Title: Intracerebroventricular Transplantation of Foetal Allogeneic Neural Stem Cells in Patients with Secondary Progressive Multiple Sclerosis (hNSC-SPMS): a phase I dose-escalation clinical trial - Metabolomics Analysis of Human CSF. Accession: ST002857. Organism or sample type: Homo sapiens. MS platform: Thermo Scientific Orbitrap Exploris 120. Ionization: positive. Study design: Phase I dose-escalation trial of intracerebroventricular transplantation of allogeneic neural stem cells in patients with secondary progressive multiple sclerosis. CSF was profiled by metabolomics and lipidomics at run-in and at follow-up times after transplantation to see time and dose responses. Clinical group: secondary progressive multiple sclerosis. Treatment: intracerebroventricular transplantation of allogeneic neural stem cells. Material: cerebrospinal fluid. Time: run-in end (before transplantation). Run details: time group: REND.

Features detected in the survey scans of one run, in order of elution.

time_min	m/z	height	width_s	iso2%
0.60	118.0350	3.0e5	2	-
0.60	218.1570	2.9e5	2	-
0.60	88.0233	2.9e5	2	-
0.60	134.0450	2.6e5	2	-
0.60	82.0224	2.6e5	2	-
0.60	156.0506	2.5e5	2	-
0.60	103.5608	2.3e5	2	-
0.60	309.9745	2.3e5	2	-
0.60	99.0337	2.3e5	1	-
0.60	148.9770	2.2e5	2	-
0.60	104.5417	2.2e5	2	-
0.60	76.0395	2.0e5	1	-
0.60	84.0345	2.0e5	2	-
0.60	130.5221	1.9e5	2	-
0.60	245.9948	1.9e5	2	-
0.60	91.5453	1.9e5	2	-
0.60	400.9389	1.9e5	2	-
0.60	79.5196	1.9e5	2	-
0.60	142.0350	1.8e5	2	-
0.60	90.0284	1.7e5	2	-
0.60	164.0668	1.7e5	2	-
0.60	103.0505	1.6e5	3	-
0.60	165.0509	1.5e5	2	-
0.60	91.0142	1.5e5	2	-
0.60	280.9931	1.4e5	1	-
0.60	104.0534	1.3e5	2	-
0.60	425.9525	1.2e5	2	-
0.60	318.0711	1.2e5	2	-
0.60	127.0029	1.1e5	2	-
0.60	311.9721	1.1e5	2	-
0.60	86.9928	1.1e5	2	-
0.60	161.0295	1.1e5	2	-
0.60	355.9800	9.8e4	2	-
0.60	122.5371	9.6e4	2	-
0.60	192.0617	9.5e4	2	-
0.60	119.5147	9.4e4	2	-
0.60	159.9640	9.3e4	2	-
0.60	382.9285	9.0e4	2	-
0.60	299.9638	8.4e4	2	-
0.60	206.6491	7.9e4	2	-
0.60	135.0439	7.7e4	2	-
0.60	338.9703	6.7e4	2	-
0.60	611.1697	6.4e4	2	-
0.60	206.0443	5.1e4	2	-
0.60	197.9912	4.7e4	3	-
0.60	200.9729	3.6e5	2	-
0.60	85.0449	3.4e5	3	-
0.60	92.5225	3.2e5	2	-
0.60	242.6232	3.2e5	2	-
0.60	97.0539	3.2e5	2	-
0.60	92.5402	2.7e5	1	-
0.60	93.0389	2.4e5	2	-
0.60	182.9625	2.3e5	2	-
0.60	262.0065	1.9e5	2	-
0.60	250.9605	1.8e5	2	-
0.60	144.0656	1.7e5	2	-
0.60	154.9902	1.6e5	2	-
0.60	471.2076	1.5e5	2	-
0.60	136.0081	1.4e5	2	-
0.60	260.0102	1.4e5	2	-
0.60	270.0310	1.3e5	2	-
0.60	172.0385	1.2e5	2	-
0.60	385.8755	1.2e5	2	-
0.60	239.0164	1.1e5	2	-
0.60	273.9495	1.0e5	2	-
0.60	113.0398	9.4e4	2	-
0.60	198.9401	7.3e4	1	-
0.60	177.0243	6.3e4	1	-
0.61	124.0421	5.8e5	1	-
0.61	71.5306	4.8e5	2	-
0.61	284.0214	4.6e5	2	-
0.61	119.0857	4.2e5	2	-
0.61	127.0391	3.5e5	2	-
0.61	423.9549	2.6e5	2	-
0.61	317.0724	2.2e5	2	-
0.61	172.0454	2.1e5	2	-
0.61	109.5607	2.0e5	2	-
0.61	80.5321	1.9e5	2	-
0.61	129.0146	1.9e5	2	-
0.61	114.5585	1.8e5	2	-
0.61	98.0346	1.8e5	2	-
0.61	90.0455	1.7e5	2	-
0.61	242.9949	1.6e5	2	-
0.61	282.0309	1.6e5	2	-
0.61	80.0343	1.6e5	4	-
0.61	101.0963	1.6e5	1	-
0.61	170.0965	1.5e5	2	-
0.61	239.2369	1.5e5	2	-
0.61	286.0190	1.4e5	2	-
0.61	234.9611	1.3e5	2	-
0.61	283.0261	1.2e5	2	-
0.61	140.0557	1.1e5	2	-
0.61	263.0029	1.1e5	2	-
0.61	136.0618	1.1e5	2	-
0.61	231.0351	9.8e4	2	-
0.61	399.2594	9.7e4	2	-
0.61	95.5426	9.2e4	2	-
0.61	99.0443	8.8e4	1	-
0.61	256.0153	8.7e4	2	-
0.61	234.1192	7.9e4	2	-
